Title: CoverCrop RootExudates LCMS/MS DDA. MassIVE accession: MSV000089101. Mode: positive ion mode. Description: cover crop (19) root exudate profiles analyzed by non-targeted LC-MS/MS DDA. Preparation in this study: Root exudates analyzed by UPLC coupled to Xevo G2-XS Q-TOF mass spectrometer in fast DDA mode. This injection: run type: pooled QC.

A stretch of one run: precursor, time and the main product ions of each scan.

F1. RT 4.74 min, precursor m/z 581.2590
{(104.1157 126) (121.0650 100) (196.1283 107) (206.0845 96) (214.9652 176) (231.0696 92) (247.0519 111) (265.1520 103) (300.2030 88) (305.1053 1000) (321.9776 96) (329.0666 103) (338.1890 107) (378.6965 188) (389.0396 88) (443.1656 92) (447.1563 92) (448.1938 107) (451.2104 195) (452.4905 123) (466.6524 115) (468.3140 103) (485.2149 92) (520.7448 142) (525.0413 111) (538.3101 96) (561.3074 100) (578.9105 115)}

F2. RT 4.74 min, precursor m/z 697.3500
{(227.1177 47) (286.2262 43) (305.1010 96) (347.1470 49) (363.0961 43) (384.0662 83) (386.2567 43) (402.3795 45) (418.1832 53) (428.0695 55) (465.1324 49) (503.4685 57) (550.2372 43) (554.1490 61) (565.6783 71) (566.4310 65) (582.5972 114) (588.7816 73) (597.3168 45) (598.2736 90) (606.7809 53) (626.2108 73) (632.2521 55) (674.3154 57) (686.8638 55) (688.2969 53) (689.2783 61) (697.3560 1000)}

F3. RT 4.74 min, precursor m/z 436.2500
{(120.0806 80) (149.0251 116) (173.0720 106) (187.0271 163) (198.0644 194) (204.9815 235) (207.0633 357) (207.0751 94) (214.1447 90) (246.1577 160) (255.2171 83) (263.0255 279) (273.1003 129) (273.1102 236) (274.0836 77) (294.7115 85) (311.2491 108) (322.2480 1000) (323.2514 145) (333.7618 111) (337.1093 77) (347.1782 108) (374.2766 114) (391.1868 101) (409.1012 80) (418.2441 90) (418.2770 204) (436.2491 140)}

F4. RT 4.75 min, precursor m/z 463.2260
{(122.0402 41) (184.1726 39) (249.0965 77) (251.1474 63) (266.0947 42) (270.1151 92) (283.2062 63) (283.2823 252) (284.1374 80) (286.1375 63) (292.1494 42) (297.1514 39) (307.1519 42) (326.7776 63) (340.8821 47) (347.1797 54) (349.1857 1000) (350.1990 146) (351.0767 66) (357.1989 87) (363.1619 71) (366.1553 39) (366.2321 47) (378.0622 39) (414.2680 66) (433.2447 143) (437.3359 50) (445.1643 42)}

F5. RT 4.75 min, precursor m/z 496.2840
{(160.0719 281) (172.1365 295) (187.0798 367) (187.1636 252) (214.1416 771) (224.0310 440) (261.9936 231) (269.1232 303) (282.1070 317) (285.1770 375) (298.1977 245) (347.1341 245) (349.2050 259) (405.2482 418) (407.2794 238) (424.1808 238) (424.7988 440) (451.2454 1000) (451.2582 362) (452.2661 461) (455.1431 281) (478.1625 310) (479.1159 281) (479.2274 339) (481.1717 245) (482.1603 259) (487.3156 389) (487.3657 324)}

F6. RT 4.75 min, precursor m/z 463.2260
{(101.0827 60) (149.0232 62) (183.1920 78) (189.0604 62) (242.0519 53) (246.1289 92) (257.1149 48) (265.1115 51) (269.1084 66) (283.2799 160) (291.0954 60) (297.0962 56) (300.1382 54) (314.2295 59) (348.9578 63) (349.1843 1000) (349.2121 102) (350.1949 233) (363.2200 51) (363.2618 59) (365.2875 159) (367.2142 90) (391.0914 57) (400.1673 50) (407.1083 71) (413.7748 133) (433.2405 337) (445.2319 102)}

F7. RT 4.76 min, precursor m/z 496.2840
{(79.0580 203) (149.0308 358) (151.0436 230) (191.1450 223) (214.1493 534) (243.1292 203) (253.1296 291) (270.1981 237) (275.2047 331) (282.1952 615) (283.1390 311) (290.0974 223) (297.1159 331) (305.0144 277) (323.1351 250) (324.1057 291) (387.2338 243) (402.1405 351) (405.2447 932) (413.2225 473) (414.2285 216) (415.1226 365) (433.2357 277) (434.2440 216) (451.2421 1000) (464.1683 304) (468.3271 230) (478.2355 561)}

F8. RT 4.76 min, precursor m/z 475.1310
{(99.0428 359) (123.0424 385) (140.1080 385) (145.0184 282) (145.1140 436) (147.0785 274) (149.0249 222) (207.0628 436) (217.1107 231) (234.1613 239) (235.1161 692) (240.0980 282) (260.1547 282) (268.2190 410) (290.7220 256) (297.0719 248) (317.1373 556) (376.0057 231) (388.1591 248) (391.0414 274) (396.1885 274) (402.2603 248) (417.1155 1000) (418.1286 256) (445.2045 564) (457.1372 521) (457.1640 376) (458.2776 256)}

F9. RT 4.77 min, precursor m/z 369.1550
{(112.1130 67) (113.0782 76) (122.1107 67) (148.0463 87) (149.0327 147) (163.0010 90) (168.0802 108) (175.0443 67) (201.0549 101) (214.0571 191) (220.1861 73) (227.1827 76) (242.1735 73) (254.1486 151) (256.1411 71) (262.1320 76) (286.1003 162) (286.1116 556) (287.1066 743) (287.1215 1000) (287.1453 112) (288.0569 69) (288.1165 242) (294.1514 138) (303.1678 92) (326.1152 78) (335.1334 83) (351.2094 99)}

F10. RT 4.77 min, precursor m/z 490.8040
{(108.0439 321) (147.0500 393) (149.0710 405) (149.1006 1000) (151.1153 548) (178.0933 524) (184.0735 583) (184.0834 393) (191.1192 369) (228.1623 357) (261.1296 321) (265.1146 738) (270.0886 607) (277.1929 488) (295.1122 357) (350.0123 333) (371.1553 333) (378.1937 607) (403.0479 393) (406.7591 405) (409.1726 429) (410.9888 441) (429.1451 405) (431.1261 607) (446.0928 595) (446.1801 333) (472.7806 512) (477.2271 417)}

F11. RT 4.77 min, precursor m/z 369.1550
{(68.0526 93) (111.0539 114) (114.0980 119) (141.0973 120) (155.0858 111) (157.1019 117) (171.1036 96) (178.0589 96) (185.0520 114) (194.1652 165) (198.0359 141) (207.0757 129) (215.1225 123) (231.1539 363) (241.0983 135) (243.0883 90) (243.1182 138) (243.1487 126) (244.0727 105) (253.1378 150) (262.1095 90) (269.1031 309) (269.1149 102) (286.1058 534) (287.1128 1000) (312.1561 123) (333.2036 138) (351.1856 168)}

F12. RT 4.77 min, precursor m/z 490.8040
{(127.0458 313) (196.1420 374) (207.0740 916) (212.1073 313) (215.0464 554) (217.1109 398) (222.1028 518) (225.0438 337) (228.1662 398) (249.1199 1000) (265.1291 446) (268.7065 470) (321.1523 349) (323.1438 651) (324.1960 542) (334.1596 325) (334.2904 735) (364.1040 590) (370.0524 337) (430.1608 494) (434.2047 627) (437.2234 844) (438.1395 723) (446.3348 434) (449.3107 506) (456.2513 325) (462.2358 542) (474.3012 494)}

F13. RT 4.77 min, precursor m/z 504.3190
{(89.0577 472) (89.0629 254) (99.0868 144) (120.0480 102) (130.0390 279) (133.0842 640) (133.0929 471) (134.0862 186) (143.1065 330) (154.1274 126) (181.0585 87) (205.0958 294) (247.1393 102) (257.1353 99) (305.1041 138) (306.2794 1000) (307.2844 138) (327.1979 252) (364.0144 105) (380.0887 99) (386.1106 198) (406.1889 114) (409.2864 108) (422.0535 228) (424.0508 129) (424.1228 132) (439.3546 93) (477.2170 108)}

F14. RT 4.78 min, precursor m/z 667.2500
{(115.0400 19) (181.0500 11) (205.0486 32) (214.1444 16) (305.0273 12) (334.1674 20) (336.1222 1000) (337.1223 92) (337.1346 86) (354.1339 171) (354.1512 35) (361.7096 12) (377.1523 13) (385.1902 13) (397.0121 21) (423.1642 12) (488.7566 13) (489.1813 11) (592.8663 15) (634.2163 33) (635.3253 11) (645.2545 26) (647.9066 11) (649.2797 18) (649.4338 31) (650.3334 17) (650.5178 16) (658.4009 13)}

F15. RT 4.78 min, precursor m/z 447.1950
{(121.0700 951) (145.0773 451) (160.0749 564) (220.1434 597) (245.1960 661) (248.1643 693) (250.1266 1000) (286.0425 887) (287.1553 758) (289.0474 435) (289.1533 774) (304.1952 597) (323.2257 484) (333.2025 790) (334.1464 516) (340.0335 709) (341.1674 468) (348.1295 693) (349.1215 597) (357.1191 935) (376.2449 516) (383.1446 500) (383.2481 484) (429.2001 838) (430.1653 806) (430.3005 767) (431.1812 532) (439.7734 435)}

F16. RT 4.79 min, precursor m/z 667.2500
{(192.1068 32) (205.0414 26) (205.0491 26) (250.1475 22) (305.0709 26) (335.1867 55) (336.1214 1000) (337.1202 141) (337.1477 73) (338.1602 78) (354.1198 42) (354.1383 223) (355.1350 47) (365.2100 24) (370.8557 23) (418.2099 26) (428.1019 31) (436.1679 22) (516.7817 22) (533.1555 20) (534.1132 30) (541.4211 20) (552.1609 35) (587.1970 23) (620.2501 22) (624.9070 23) (644.8929 39) (667.2553 84)}

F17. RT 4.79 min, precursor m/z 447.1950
{(106.0974 907) (107.0872 505) (129.0560 320) (140.1470 392) (152.0805 1000) (158.0997 278) (168.0638 340) (180.0742 299) (193.0480 289) (197.1013 588) (201.0626 289) (229.1347 495) (237.1056 474) (250.1595 309) (279.1743 340) (288.1139 412) (292.1674 650) (294.1646 278) (297.1510 732) (325.0171 340) (326.2747 289) (333.1411 533) (348.1620 433) (377.2094 382) (413.0760 392) (413.1920 423) (429.2141 309) (431.2050 412)}

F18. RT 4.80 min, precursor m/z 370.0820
{(87.0995 357) (111.0454 558) (114.0941 469) (121.0639 580) (147.0420 681) (149.0193 424) (166.1222 369) (192.0769 469) (196.1119 491) (212.1123 502) (213.2106 447) (215.1367 502) (224.1689 346) (225.1585 871) (225.1681 592) (232.1752 458) (255.0054 346) (257.1199 369) (267.0696 603) (270.1805 424) (271.1115 385) (271.1258 1000) (308.0684 369) (310.1735 369) (325.1591 380) (338.0637 547) (355.6722 369) (359.2045 435)}

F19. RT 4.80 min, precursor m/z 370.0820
{(84.0851 576) (95.0878 659) (112.1175 425) (137.1012 517) (143.0866 506) (147.0439 541) (154.1260 435) (160.0806 400) (178.0583 412) (179.1117 659) (189.1205 376) (195.0657 423) (206.0930 874) (206.0994 365) (210.1595 800) (216.1391 1000) (223.0862 576) (272.0989 506) (277.1526 388) (281.1411 529) (281.7393 400) (287.1000 400) (288.0906 376) (296.0650 506) (299.2102 376) (307.1614 553) (352.1285 506) (353.1365 376)}

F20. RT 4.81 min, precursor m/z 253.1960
{(56.0597 19) (83.0157 18) (83.0905 46) (84.0465 33) (87.0433 18) (89.0669 18) (93.9900 29) (100.1097 99) (100.1190 71) (105.0762 23) (107.0464 18) (110.0580 26) (113.0979 19) (117.0202 21) (119.0959 35) (126.1282 1000) (126.1349 219) (127.1302 46) (133.0699 65) (133.1015 32) (143.0862 21) (164.0975 29) (171.0931 265) (171.1026 59) (171.1449 19) (175.1125 18) (181.0480 27) (184.0232 23)}

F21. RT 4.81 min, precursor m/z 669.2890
{(122.0732 40) (171.1113 20) (177.0766 25) (181.0179 22) (310.0517 32) (320.2319 20) (322.1347 23) (338.1576 1000) (339.1608 44) (339.1729 32) (339.1964 61) (366.1697 25) (450.1541 21) (469.1384 24) (505.1275 31) (519.7682 30) (538.2589 20) (577.2587 34) (582.2507 20) (607.1359 28) (620.7642 21) (623.3248 26) (635.4186 21) (651.1810 27) (651.2040 30) (651.3546 27) (652.4291 37) (669.2841 111)}

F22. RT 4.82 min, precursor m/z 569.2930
{(115.0066 755) (168.1043 980) (183.1503 531) (184.0813 612) (235.1279 551) (239.1200 510) (241.1027 878) (259.0579 653) (283.0795 633) (292.1664 1000) (302.0956 531) (325.1320 612) (338.0742 531) (355.0450 531) (355.3058 531) (357.6509 551) (374.2212 551) (395.2879 572) (395.9643 531) (407.2393 551) (440.7666 551) (449.2653 612) (456.7068 531) (487.1519 592) (507.2550 919) (514.2321 531) (520.1762 612) (524.2615 694)}

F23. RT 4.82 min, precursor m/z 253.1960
{(79.0525 33) (83.0842 29) (100.1111 96) (100.1162 108) (100.1223 90) (105.0323 19) (112.0421 27) (125.0301 42) (126.1277 1000) (127.1325 93) (127.1408 22) (128.0762 18) (131.0878 19) (132.0356 25) (137.0331 44) (145.1032 18) (149.0245 25) (153.0622 32) (162.0629 19) (171.0824 19) (171.0926 132) (171.1597 25) (172.0896 30) (174.1310 39) (179.0817 21) (183.1001 18) (183.1063 20) (215.9739 18)}

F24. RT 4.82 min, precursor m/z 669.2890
{(86.0975 88) (86.1059 239) (97.0321 98) (220.1330 172) (231.1595 216) (239.0274 155) (239.1021 111) (257.0790 108) (273.1396 162) (294.0816 98) (297.0701 88) (306.0588 131) (338.1588 1000) (338.1801 95) (365.2089 138) (373.1907 91) (404.7745 138) (438.0947 91) (480.1496 155) (504.1745 94) (533.6943 91) (549.2421 128) (597.4570 91) (607.2704 155) (630.1689 135) (634.2651 155) (647.9534 111) (652.2756 226)}

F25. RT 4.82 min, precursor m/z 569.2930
{(132.0628 797) (143.0944 457) (161.0793 542) (179.0817 542) (179.1200 797) (183.0545 678) (192.0800 661) (209.1144 441) (213.0846 678) (228.1633 763) (229.0435 661) (238.1421 830) (239.1183 915) (265.1476 525) (296.1270 525) (320.1754 525) (321.0620 508) (321.1612 593) (335.6717 508) (364.1232 1000) (398.2116 813) (407.1382 457) (430.2653 542) (430.7584 457) (442.2496 457) (452.1302 644) (494.8280 593) (545.6519 457)}

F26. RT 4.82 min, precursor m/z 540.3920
{(149.0318 275) (166.1177 296) (177.0542 571) (179.1252 260) (196.1785 267) (205.0660 267) (207.0657 361) (241.1543 1000) (241.1639 342) (242.1559 260) (283.2523 303) (301.2796 275) (304.1350 368) (322.2500 318) (333.6981 282) (341.2505 289) (349.2870 383) (357.2855 289) (368.0906 368) (396.8033 412) (397.2990 614) (412.2692 455) (436.1488 267) (506.3599 325) (509.7276 282) (522.4061 318) (523.3873 874) (524.3800 332)}

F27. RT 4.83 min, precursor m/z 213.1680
{(90.9098 378) (91.0573 298) (92.0547 493) (96.0886 264) (113.0592 321) (115.0576 286) (115.0643 641) (117.0729 779) (118.0674 309) (130.9946 367) (131.1268 264) (131.9240 286) (131.9706 390) (136.0368 493) (142.0670 298) (152.0640 332) (156.0937 275) (167.0734 335) (168.0868 596) (170.0769 298) (170.0961 1000) (196.0725 264) (196.1097 275) (197.0924 344) (197.1127 298) (198.0890 321) (199.1378 809) (199.1466 727)}

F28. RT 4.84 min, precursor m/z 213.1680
{(70.0767 274) (81.0680 253) (88.9535 253) (90.9040 684) (92.0541 453) (93.9877 284) (98.9715 389) (115.0620 263) (118.0695 453) (130.9552 284) (131.0852 253) (131.9601 285) (140.0534 705) (141.0726 1000) (156.0531 316) (159.1088 274) (166.0730 316) (168.0832 761) (169.8456 326) (170.0745 316) (170.0970 411) (170.1148 316) (171.0989 684) (186.0873 592) (186.1002 631) (196.0581 326) (210.0972 263) (211.1368 537)}

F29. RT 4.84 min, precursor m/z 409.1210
{(107.0891 387) (112.1125 264) (160.9977 458) (190.0619 467) (199.1160 255) (204.9783 373) (205.0509 246) (207.0681 607) (212.8824 308) (213.1157 264) (233.1547 255) (243.1186 493) (257.1228 431) (265.1108 414) (266.1155 273) (268.1942 572) (274.1451 255) (281.1855 273) (318.3380 255) (326.9677 414) (327.0963 467) (351.1074 343) (351.1681 264) (365.1672 352) (377.2465 326) (391.2101 1000) (392.2641 352) (392.2903 246)}

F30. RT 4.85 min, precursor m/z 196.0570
{(96.9366 111) (101.0403 191) (104.0519 179) (109.1003 86) (113.9597 105) (113.9668 69) (114.9492 91) (115.0551 354) (116.0530 144) (116.0596 80) (117.0472 86) (128.0462 185) (129.0401 183) (129.0464 211) (130.0479 69) (141.0764 169) (142.0701 221) (143.0610 372) (152.0581 127) (153.0221 77) (155.0714 202) (165.0202 80) (168.0705 924) (168.9557 69) (169.0762 1000) (170.0902 97) (179.0587 141) (194.0849 83)}

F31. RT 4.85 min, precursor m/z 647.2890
{(207.0602 13) (232.1463 17) (247.0560 13) (272.8392 15) (275.2038 18) (305.1005 1000) (306.0957 47) (306.1053 118) (306.1215 25) (341.8962 22) (365.1943 864) (366.1921 83) (366.2062 16) (368.6963 15) (388.0440 19) (420.8667 22) (460.1235 14) (474.0852 13) (486.7169 14) (508.3686 17) (509.2498 13) (525.1140 34) (534.2755 15) (535.2272 14) (538.2477 27) (574.3217 29) (598.3352 18) (601.3235 18)}

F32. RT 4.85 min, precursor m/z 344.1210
{(95.0877 58) (103.0546 88) (114.0935 127) (121.0650 1000) (121.0751 367) (121.1063 55) (122.0723 92) (125.0648 109) (149.0599 81) (152.1042 57) (153.1061 58) (156.1136 73) (161.0350 69) (178.0841 230) (179.0956 78) (193.0503 197) (193.0611 150) (207.0698 258) (220.0987 85) (234.1256 55) (251.0376 73) (262.1802 108) (263.1445 147) (266.0579 78) (303.1367 84) (317.1004 78) (326.1855 88) (327.2240 57)}

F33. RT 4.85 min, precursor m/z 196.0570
{(72.9394 124) (91.0509 88) (97.0291 82) (101.0494 150) (102.0321 118) (104.0487 85) (113.9650 131) (114.0543 98) (115.0538 370) (115.0601 245) (128.0484 850) (128.0574 167) (129.0524 144) (129.0724 105) (130.0521 170) (142.0603 219) (142.0719 253) (143.0604 854) (152.0445 85) (152.0647 85) (155.0589 128) (168.0564 106) (168.0678 795) (169.0730 1000) (169.0821 671) (170.0826 241) (179.0679 471) (194.0760 203)}

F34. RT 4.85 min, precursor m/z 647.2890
{(98.0928 18) (113.1092 18) (133.0953 55) (147.0544 50) (157.0818 22) (209.0657 20) (215.0847 26) (247.0693 23) (262.1506 17) (305.0998 767) (306.1006 122) (351.0224 18) (365.1943 1000) (366.1915 70) (366.2104 48) (471.3120 23) (538.2507 19) (549.2148 25) (556.2177 19) (557.2372 20) (587.3057 23) (609.3564 32) (620.8606 21) (624.2751 21) (629.4462 32) (630.8008 45) (638.9763 27) (647.2797 42)}

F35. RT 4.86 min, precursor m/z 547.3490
{(89.0648 517) (105.0709 302) (109.0348 431) (121.0642 285) (121.0954 345) (149.0209 241) (161.0973 259) (180.1042 224) (191.0771 285) (217.1294 241) (263.1359 233) (286.1170 250) (301.0763 526) (311.0922 414) (312.1107 302) (322.2595 655) (325.0458 224) (325.1034 267) (367.2357 285) (370.2973 285) (372.3133 241) (400.1911 259) (405.2615 422) (433.9653 379) (435.0141 267) (468.2296 1000) (513.2461 560) (533.2802 388)}

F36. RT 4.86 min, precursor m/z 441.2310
{(100.1115 1000) (100.1194 195) (114.0898 263) (121.0266 219) (133.0853 160) (166.0947 215) (182.1209 156) (184.1456 185) (196.1739 194) (200.1251 152) (206.1274 168) (207.1397 164) (219.1638 143) (223.0573 206) (227.1716 257) (246.1204 383) (256.2426 156) (257.0777 185) (285.2527 177) (298.1105 252) (322.2541 215) (341.2412 185) (345.2389 215) (423.1836 152) (423.2510 173) (424.2626 206) (436.3233 164) (437.8320 433)}

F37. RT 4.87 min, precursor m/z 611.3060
{(120.0670 168) (153.0794 173) (155.0704 191) (280.1625 173) (305.2166 504) (305.2318 649) (305.2443 194) (311.1782 202) (327.9117 358) (353.1110 1000) (355.1362 150) (373.1682 191) (384.2390 150) (396.0983 318) (397.3613 197) (411.2949 191) (425.3891 214) (460.1862 168) (476.2878 156) (502.1762 162) (540.1796 243) (564.2184 405) (580.2805 214) (588.4064 231) (593.1274 416) (593.1542 156) (594.1685 640) (597.3420 202)}

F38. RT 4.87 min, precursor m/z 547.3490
{(112.0773 888) (133.0826 870) (227.1895 629) (263.1452 555) (309.2259 963) (324.2348 741) (340.1171 519) (352.0997 611) (353.0933 555) (381.1207 667) (415.5052 555) (425.8269 537) (427.3752 1000) (432.0576 629) (442.9605 611) (470.6650 611) (475.1119 555) (483.3140 537) (502.2161 870) (506.2157 555) (513.1100 888) (529.2048 759) (530.2571 722)}

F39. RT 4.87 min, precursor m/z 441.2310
{(99.0499 316) (100.1112 1000) (100.1153 532) (114.0886 273) (114.0990 565) (149.1406 371) (152.0800 292) (182.1212 328) (190.1305 298) (210.1481 340) (213.1961 395) (217.1525 288) (220.1822 316) (220.1912 340) (224.1366 300) (227.1791 286) (228.1628 316) (261.1849 286) (265.1188 340) (295.2053 328) (312.2366 316) (313.2106 273) (322.2481 425) (324.7503 365) (325.7686 443) (328.3163 322) (341.2478 413) (424.3121 286)}

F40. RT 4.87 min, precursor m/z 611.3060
{(98.1039 1000) (184.0734 219) (184.1389 219) (225.0918 562) (237.1242 475) (269.0421 254) (269.1521 333) (305.2246 614) (336.1784 289) (362.1417 237) (393.2089 447) (403.0913 377) (412.1562 228) (415.2870 693) (429.1863 246) (450.2129 246) (479.1440 272) (481.2801 246) (498.7152 588) (503.1288 246) (505.2153 404) (526.2062 228) (544.2440 562) (551.8366 254) (554.3843 562) (563.1869 325) (593.3342 263) (594.1503 237)}

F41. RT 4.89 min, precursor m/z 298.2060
{(83.0836 32) (88.0374 19) (91.0585 25) (96.0831 33) (107.0850 32) (117.0688 37) (121.1021 53) (121.1109 25) (133.1006 20) (135.1220 30) (145.1028 113) (152.1420 38) (155.1184 29) (160.1172 29) (162.1333 51) (163.1109 25) (169.1343 22) (170.1199 28) (170.1282 26) (171.1195 49) (180.1079 30) (180.1391 1000) (181.1431 81) (198.1507 594) (199.1540 60) (216.1372 19) (216.1581 33) (238.2000 19)}

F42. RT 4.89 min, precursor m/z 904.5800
{(133.1051 22) (248.0863 22) (381.1667 54) (439.0853 23) (481.2859 30) (564.1796 33) (574.7917 59) (606.3099 22) (683.7402 39) (726.2846 30) (726.5301 70) (728.2521 22) (732.9155 34) (780.3719 30) (794.4984 46) (804.5450 29) (807.3024 23) (823.2482 26) (838.3359 23) (857.3228 24) (860.5869 123) (860.6179 43) (861.5577 38) (873.4077 24) (873.7202 44) (879.6406 34) (887.6309 24) (904.5820 1000)}

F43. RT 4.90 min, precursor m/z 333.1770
{(93.0669 177) (93.0751 177) (97.0797 226) (98.0626 119) (114.1018 553) (115.0778 129) (121.0606 119) (121.1221 294) (123.0966 138) (131.0913 195) (132.1389 138) (139.1148 223) (145.0740 165) (167.1039 288) (174.0748 324) (205.0560 119) (210.1848 138) (211.0782 122) (216.0905 125) (219.1877 125) (220.1852 181) (227.1328 208) (238.1828 1000) (239.1857 135) (244.0367 144) (244.1850 150) (276.1690 159) (297.2278 447)}

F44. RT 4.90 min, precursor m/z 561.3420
{(87.0457 306) (89.0586 510) (103.0372 439) (120.0893 643) (155.0775 337) (191.1033 632) (201.1153 571) (202.1161 510) (213.1244 306) (242.1394 347) (249.1764 367) (280.1714 469) (284.1074 347) (294.0473 306) (297.0317 316) (305.0818 337) (307.1005 1000) (312.2550 367) (316.0880 347) (321.1124 520) (390.6633 418) (416.1727 377) (469.1235 418) (475.1481 428) (482.1167 449) (547.3738 449) (547.8634 704) (552.8599 684)}

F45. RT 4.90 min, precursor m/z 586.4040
{(137.0630 79) (265.1190 85) (299.2134 273) (303.0889 167) (305.0722 96) (306.1832 96) (307.1419 90) (308.2256 74) (319.2106 129) (325.1273 122) (337.1062 396) (360.2023 107) (370.1239 79) (382.1919 85) (397.1558 127) (454.7971 76) (464.8092 107) (464.8304 90) (486.2398 90) (501.0446 79) (540.1381 74) (545.3928 74) (547.1405 94) (568.9191 79) (569.3141 90) (577.4189 98) (578.4166 111) (586.4091 1000)}

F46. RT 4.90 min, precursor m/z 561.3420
{(89.0614 365) (127.0750 305) (129.1062 254) (278.0050 288) (280.1360 220) (287.1256 280) (332.7810 229) (333.0559 229) (339.1280 237) (340.1788 305) (394.1341 297) (401.2635 220) (402.8042 322) (415.6852 424) (436.1839 1000) (449.2981 527) (453.3497 347) (468.7491 424) (505.3311 271) (509.6161 297) (522.3059 254) (531.2727 373) (542.1978 280) (543.2590 534) (544.2816 466) (545.3107 297) (545.7285 254) (547.8730 305)}

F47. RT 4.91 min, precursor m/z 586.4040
{(207.0753 183) (213.0551 206) (229.0876 433) (244.2288 233) (299.0919 200) (303.0806 200) (305.0737 256) (337.1056 1000) (337.1904 183) (338.1082 411) (340.2642 189) (354.6742 233) (355.1167 311) (397.1795 283) (414.6809 178) (415.2435 178) (425.1974 339) (445.2656 472) (456.1592 350) (467.2172 183) (470.2634 167) (504.1603 178) (514.2869 317) (529.8785 222) (541.2268 256) (557.9548 172) (577.9056 183) (577.9310 161)}

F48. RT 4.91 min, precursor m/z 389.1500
{(88.9960 229) (133.0701 161) (133.0889 189) (148.1225 218) (150.0645 161) (155.0029 172) (185.0702 189) (207.0598 229) (207.0807 264) (210.1587 172) (247.0640 359) (249.0825 166) (269.1088 189) (274.9116 166) (275.1142 172) (287.0663 281) (287.1499 338) (293.0790 172) (300.1704 172) (309.8087 206) (316.1480 172) (317.1674 218) (327.1000 344) (331.1581 190) (331.1709 1000) (331.1848 434) (337.2183 195) (362.2457 189)}

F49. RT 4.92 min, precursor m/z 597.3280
{(98.0252 440) (112.1130 573) (122.0430 880) (207.0727 440) (210.0423 387) (218.0419 467) (239.1933 427) (308.1452 427) (314.1898 347) (316.1495 427) (333.0547 347) (340.0830 573) (367.1520 400) (442.2938 760) (455.3138 400) (456.1679 347) (463.2643 520) (514.0823 573) (533.1500 387) (539.1778 1000) (539.8862 533) (540.1844 640) (544.6026 360) (547.3834 440) (550.5525 400) (554.4337 493) (563.1760 520) (588.4325 413)}

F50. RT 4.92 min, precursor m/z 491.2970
{(114.0941 1000) (128.0829 449) (138.1033 483) (139.0300 393) (149.0199 843) (149.0656 899) (157.0613 584) (207.0674 528) (220.1840 371) (231.0744 618) (260.1927 371) (275.2036 494) (277.2343 427) (283.1401 382) (290.9486 405) (307.0315 405) (315.0275 371) (332.1898 449) (333.1563 494) (336.0480 382) (363.1940 550) (377.1754 427) (392.1849 416) (427.2964 494) (428.3063 1000) (449.3131 416) (451.0952 483) (474.2276 584)}

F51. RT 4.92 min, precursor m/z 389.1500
{(113.0595 93) (114.1014 90) (149.0280 111) (167.0796 140) (174.0984 304) (207.0659 455) (214.0917 104) (217.1126 179) (223.1226 143) (230.1563 147) (257.1179 201) (263.1823 97) (265.1149 355) (271.0968 125) (274.1591 208) (275.1096 469) (275.1340 122) (279.1053 97) (287.1599 222) (290.1712 326) (299.1451 201) (308.1302 151) (331.1745 1000) (343.1272 100) (371.1605 297) (371.1772 346) (371.2429 93) (372.1788 140)}
